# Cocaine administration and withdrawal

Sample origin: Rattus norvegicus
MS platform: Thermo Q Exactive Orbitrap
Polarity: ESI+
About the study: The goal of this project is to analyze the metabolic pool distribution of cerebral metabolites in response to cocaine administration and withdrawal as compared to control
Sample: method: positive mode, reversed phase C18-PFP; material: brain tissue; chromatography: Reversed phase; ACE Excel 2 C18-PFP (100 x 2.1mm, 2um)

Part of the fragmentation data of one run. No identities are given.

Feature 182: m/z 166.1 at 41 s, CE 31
# WEAK (0-15%)
148.1, 131.0, 56.1, 102.1, 120.0
# MEDIUM (15-50%)
74.1
# STRONG (50-100%)
75.1, 149.0

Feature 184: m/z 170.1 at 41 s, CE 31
# WEAK (0-15%)
151.0, 72.2, 56.2, 79.1, 153.1, 134.1, 102.1, 123.1
# MEDIUM (15-50%)
74.1
# STRONG (50-100%)
78.1, 152.1

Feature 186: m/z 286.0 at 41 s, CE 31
# WEAK (0-15%)
90.2
# STRONG (50-100%)
268.0

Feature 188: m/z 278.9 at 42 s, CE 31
# WEAK (0-15%)
243.1, 205.0
# STRONG (50-100%)
260.9

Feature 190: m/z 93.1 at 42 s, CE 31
# WEAK (0-15%)
57.1
# STRONG (50-100%)
75.2

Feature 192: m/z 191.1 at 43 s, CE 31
# WEAK (0-15%)
99.1, 75.1
# STRONG (50-100%)
93.2

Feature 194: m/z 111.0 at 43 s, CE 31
# WEAK (0-15%)
94.1, 84.1, 103.3, 55.2, 82.2, 57.1, 101.0
# MEDIUM (15-50%)
81.2, 68.4, 67.2, 111.2
# STRONG (50-100%)
93.2, 83.1, 69.2

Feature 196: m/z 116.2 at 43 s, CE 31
# STRONG (50-100%)
70.1

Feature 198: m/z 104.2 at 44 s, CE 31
# MEDIUM (15-50%)
58.1
# STRONG (50-100%)
86.1

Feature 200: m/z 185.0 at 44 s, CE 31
# WEAK (0-15%)
60.2, 142.1, 140.0, 149.2, 87.1, 111.1, 107.1, 109.1
# MEDIUM (15-50%)
110.1, 166.1, 139.2, 138.1, 125.1, 157.2
# STRONG (50-100%)
93.1, 86.2, 167.1, 156.1

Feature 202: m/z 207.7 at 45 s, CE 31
# WEAK (0-15%)
133.1, 151.1, 134.1, 180.1, 105.2, 145.2, 172.2, 191.0, 131.1, 159.0, 161.1
# MEDIUM (15-50%)
189.2, 109.1, 164.1, 162.1, 179.1
# STRONG (50-100%)
88.2, 190.2

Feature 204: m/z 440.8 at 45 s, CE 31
# WEAK (0-15%)
347.9, 394.6, 423.4, 380.2, 206.4, 308.0, 127.1, 209.1, 225.5, 308.9, 346.2, 412.7
# MEDIUM (15-50%)
261.1, 278.8, 325.1, 342.9
# STRONG (50-100%)
341.9, 422.7

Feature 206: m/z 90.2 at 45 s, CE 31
# MEDIUM (15-50%)
62.0
# STRONG (50-100%)
72.1

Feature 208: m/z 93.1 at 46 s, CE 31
# WEAK (0-15%)
57.1
# STRONG (50-100%)
75.0

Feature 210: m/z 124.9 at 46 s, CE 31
# WEAK (0-15%)
83.0, 69.1, 84.0, 98.2, 79.1, 57.2, 109.2, 95.2, 108.2, 105.6, 80.0
# MEDIUM (15-50%)
106.2, 68.1, 96.2, 82.2
# STRONG (50-100%)
107.1, 97.2, 81.1

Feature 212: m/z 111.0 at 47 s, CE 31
# WEAK (0-15%)
82.2, 111.2, 68.1, 84.2, 55.2, 101.2, 94.2, 95.3, 91.2, 81.2
# MEDIUM (15-50%)
83.1, 67.0
# STRONG (50-100%)
93.2, 69.1

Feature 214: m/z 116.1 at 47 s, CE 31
# STRONG (50-100%)
70.1

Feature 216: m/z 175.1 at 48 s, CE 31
# WEAK (0-15%)
70.2, 158.2, 115.3, 116.2, 130.2
# MEDIUM (15-50%)
157.1
# STRONG (50-100%)
112.1, 129.0

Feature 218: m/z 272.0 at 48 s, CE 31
# WEAK (0-15%)
93.2
# MEDIUM (15-50%)
254.4
# STRONG (50-100%)
255.0

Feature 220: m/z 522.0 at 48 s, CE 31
# WEAK (0-15%)
504.6, 342.7, 485.2
# MEDIUM (15-50%)
486.0
# STRONG (50-100%)
486.7, 324.9

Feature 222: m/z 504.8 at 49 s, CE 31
# WEAK (0-15%)
283.2, 341.8, 487.5, 388.0, 162.6, 163.3, 302.8, 413.1, 338.2, 407.1, 348.6, 144.2, 205.2, 168.0
# MEDIUM (15-50%)
486.6, 412.1, 324.9
# STRONG (50-100%)
405.9

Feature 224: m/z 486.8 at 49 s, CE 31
# WEAK (0-15%)
401.9, 307.3, 224.6, 254.0, 210.3, 389.6, 356.1, 485.1, 396.7, 163.0, 225.2, 394.1
# MEDIUM (15-50%)
289.0, 423.4, 274.9, 336.5
# STRONG (50-100%)
325.0, 468.9

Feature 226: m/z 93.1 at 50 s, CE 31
# WEAK (0-15%)
57.1
# STRONG (50-100%)
75.1

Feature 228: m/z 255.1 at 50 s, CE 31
# STRONG (50-100%)
123.1

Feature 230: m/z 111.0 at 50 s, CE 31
# WEAK (0-15%)
55.2, 84.2, 111.2, 94.3, 92.5, 81.2, 96.1, 57.0
# MEDIUM (15-50%)
68.2, 67.2, 82.2
# STRONG (50-100%)
83.2, 93.2, 69.2

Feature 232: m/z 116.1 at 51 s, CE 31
# WEAK (0-15%)
97.1
# STRONG (50-100%)
70.1

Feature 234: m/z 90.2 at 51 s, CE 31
# WEAK (0-15%)
60.8
# MEDIUM (15-50%)
62.0
# STRONG (50-100%)
72.1

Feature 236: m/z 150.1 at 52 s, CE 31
# WEAK (0-15%)
107.0, 134.1, 108.8, 122.1, 104.4, 93.2, 130.3, 113.2, 120.4, 102.1
# MEDIUM (15-50%)
103.2, 121.3, 105.2
# STRONG (50-100%)
132.1, 150.1, 131.1, 133.1, 123.0

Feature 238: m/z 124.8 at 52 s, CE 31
# WEAK (0-15%)
69.2, 57.3, 108.1, 95.0, 98.1, 101.2, 79.0, 80.1, 58.0, 116.2
# MEDIUM (15-50%)
96.2, 68.2, 81.2, 82.2, 83.1
# STRONG (50-100%)
97.2, 107.1, 106.1

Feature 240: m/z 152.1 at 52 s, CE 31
# WEAK (0-15%)
134.3, 108.2, 93.2, 124.2, 89.1, 110.1, 132.1, 95.2, 88.3
# MEDIUM (15-50%)
123.1, 109.1, 133.1
# STRONG (50-100%)
107.1, 135.1

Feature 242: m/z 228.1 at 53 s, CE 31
# WEAK (0-15%)
110.1, 183.1, 211.1, 157.2
# STRONG (50-100%)
156.1, 182.1, 210.1

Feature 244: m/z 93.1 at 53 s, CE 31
# WEAK (0-15%)
57.1
# STRONG (50-100%)
75.2

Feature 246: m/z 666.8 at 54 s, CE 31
# WEAK (0-15%)
591.2, 549.6, 547.5, 586.3
# MEDIUM (15-50%)
577.3, 636.5, 576.3, 649.4, 487.0, 650.4, 325.0, 568.0, 629.3, 637.3, 531.2
# STRONG (50-100%)
647.2, 648.4, 630.4

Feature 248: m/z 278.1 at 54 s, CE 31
# STRONG (50-100%)
260.1

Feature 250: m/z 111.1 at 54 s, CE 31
# WEAK (0-15%)
68.2, 94.1, 111.1, 55.1, 84.0, 90.1, 72.1, 86.7
# MEDIUM (15-50%)
67.2
# STRONG (50-100%)
93.0, 83.0, 69.2

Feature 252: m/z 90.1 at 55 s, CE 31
# WEAK (0-15%)
90.2, 57.9, 59.3
# MEDIUM (15-50%)
61.8
# STRONG (50-100%)
72.0

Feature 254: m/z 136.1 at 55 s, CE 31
# WEAK (0-15%)
117.1, 109.2, 119.1, 73.2, 95.1, 91.2, 79.1, 94.1, 113.6, 75.6, 99.2
# MEDIUM (15-50%)
93.1, 118.0, 90.1, 108.2
# STRONG (50-100%)
136.1, 107.1, 89.2

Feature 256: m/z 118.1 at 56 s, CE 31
# STRONG (50-100%)
72.1

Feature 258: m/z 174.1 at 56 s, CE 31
# WEAK (0-15%)
70.1, 112.1
# MEDIUM (15-50%)
155.8
# STRONG (50-100%)
114.1

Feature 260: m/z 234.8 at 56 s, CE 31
# WEAK (0-15%)
217.1, 179.2, 72.2, 216.2, 163.2
# STRONG (50-100%)
118.1

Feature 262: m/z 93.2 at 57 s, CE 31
# WEAK (0-15%)
57.2
# STRONG (50-100%)
75.1

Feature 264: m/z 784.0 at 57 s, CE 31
# WEAK (0-15%)
648.7, 485.8, 288.9, 271.0, 666.9, 504.8, 666.3, 648.1, 342.8
# STRONG (50-100%)
324.9, 486.7

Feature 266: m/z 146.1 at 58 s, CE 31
# WEAK (0-15%)
60.1, 127.0, 111.1, 85.1, 146.0
# MEDIUM (15-50%)
129.1, 86.1
# STRONG (50-100%)
128.1, 87.1, 104.1

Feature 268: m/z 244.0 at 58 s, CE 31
# STRONG (50-100%)
112.2

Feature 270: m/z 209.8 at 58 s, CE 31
# WEAK (0-15%)
166.2, 181.1, 120.2, 179.0, 135.2, 162.2, 165.4, 112.2, 146.1, 187.7, 161.1
# MEDIUM (15-50%)
139.1, 191.1, 167.1, 173.1, 192.0
# STRONG (50-100%)
163.1, 164.1

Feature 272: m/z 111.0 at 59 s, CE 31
# WEAK (0-15%)
83.0
# MEDIUM (15-50%)
94.1, 102.8, 82.1
# STRONG (50-100%)
84.2

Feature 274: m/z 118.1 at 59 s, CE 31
# STRONG (50-100%)
72.1

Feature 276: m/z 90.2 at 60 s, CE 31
# WEAK (0-15%)
61.3
# MEDIUM (15-50%)
62.0
# STRONG (50-100%)
72.1

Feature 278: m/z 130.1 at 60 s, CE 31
# MEDIUM (15-50%)
112.1
# STRONG (50-100%)
84.1

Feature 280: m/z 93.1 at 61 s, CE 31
# WEAK (0-15%)
57.1
# STRONG (50-100%)
75.1

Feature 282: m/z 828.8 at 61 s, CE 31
# WEAK (0-15%)
708.1
# MEDIUM (15-50%)
648.8, 443.3, 730.0, 664.3, 529.1, 324.2
# STRONG (50-100%)
665.6, 243.7, 486.6

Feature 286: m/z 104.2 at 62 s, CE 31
# WEAK (0-15%)
87.1
# STRONG (50-100%)
62.1, 86.1

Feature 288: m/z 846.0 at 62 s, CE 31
# WEAK (0-15%)
734.9, 522.1, 325.2, 645.5, 827.2, 541.2, 324.2, 631.0, 487.1, 450.7, 647.5
# MEDIUM (15-50%)
810.3, 815.7, 486.2
# STRONG (50-100%)
828.8, 811.0, 666.7, 648.5

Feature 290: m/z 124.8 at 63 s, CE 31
# WEAK (0-15%)
69.2, 106.0, 96.1, 83.1, 68.1, 79.1, 82.2, 95.1, 108.2, 57.1, 55.2, 67.3
# MEDIUM (15-50%)
81.1
# STRONG (50-100%)
107.1, 97.1

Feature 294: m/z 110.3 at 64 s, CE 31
# WEAK (0-15%)
88.2, 68.1, 67.4
# MEDIUM (15-50%)
69.1, 82.1, 94.3, 101.2
# STRONG (50-100%)
92.7, 82.9, 102.2, 110.4

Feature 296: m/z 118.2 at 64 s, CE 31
# WEAK (0-15%)
100.1
# STRONG (50-100%)
72.1

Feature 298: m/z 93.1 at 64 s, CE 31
# WEAK (0-15%)
57.1
# STRONG (50-100%)
75.1

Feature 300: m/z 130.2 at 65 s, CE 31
# STRONG (50-100%)
84.1

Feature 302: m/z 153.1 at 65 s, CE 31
# MEDIUM (15-50%)
107.1
# STRONG (50-100%)
136.1

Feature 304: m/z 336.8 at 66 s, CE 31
# STRONG (50-100%)
169.2

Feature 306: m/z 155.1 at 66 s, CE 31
# WEAK (0-15%)
107.1, 136.2
# MEDIUM (15-50%)
108.1, 109.2
# STRONG (50-100%)
137.1, 138.1

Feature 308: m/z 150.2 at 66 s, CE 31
# WEAK (0-15%)
134.1
# MEDIUM (15-50%)
104.1
# STRONG (50-100%)
133.0

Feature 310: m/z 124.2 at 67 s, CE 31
# WEAK (0-15%)
95.3, 80.2, 81.2, 106.1, 96.3, 107.1, 79.2, 67.2, 97.1
# STRONG (50-100%)
124.1

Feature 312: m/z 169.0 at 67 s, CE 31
# WEAK (0-15%)
142.1, 126.1, 123.1, 150.2, 169.1
# MEDIUM (15-50%)
152.1, 151.1
# STRONG (50-100%)
141.0

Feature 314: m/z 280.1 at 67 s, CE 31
# STRONG (50-100%)
262.1

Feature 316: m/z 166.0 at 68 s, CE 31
# WEAK (0-15%)
131.1
# STRONG (50-100%)
149.0

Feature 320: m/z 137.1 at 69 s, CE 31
# WEAK (0-15%)
95.1, 108.1, 100.2, 81.1, 94.1, 90.1, 110.2, 93.1, 73.2, 109.2, 101.2, 91.1, 128.6, 63.9, 120.4
# MEDIUM (15-50%)
119.1
# STRONG (50-100%)
137.1

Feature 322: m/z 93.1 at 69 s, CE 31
# WEAK (0-15%)
57.1
# STRONG (50-100%)
75.1

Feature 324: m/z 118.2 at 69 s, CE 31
# STRONG (50-100%)
72.1

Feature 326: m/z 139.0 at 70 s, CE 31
# WEAK (0-15%)
111.1, 95.1, 83.1, 110.1, 120.2, 93.2, 81.3, 97.1, 96.2, 94.3, 69.1, 101.2
# STRONG (50-100%)
121.1

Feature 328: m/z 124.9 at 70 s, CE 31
# WEAK (0-15%)
96.2, 108.2, 68.3, 79.2, 95.1, 83.2, 57.1, 80.1, 67.2, 78.2
# MEDIUM (15-50%)
81.1, 106.1, 125.2, 69.2, 82.2
# STRONG (50-100%)
107.1, 97.2

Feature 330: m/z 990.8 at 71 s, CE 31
# STRONG (50-100%)
289.4, 527.3, 810.9

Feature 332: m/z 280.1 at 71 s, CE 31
# STRONG (50-100%)
262.2

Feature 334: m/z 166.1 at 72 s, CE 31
# WEAK (0-15%)
131.2
# STRONG (50-100%)
148.9
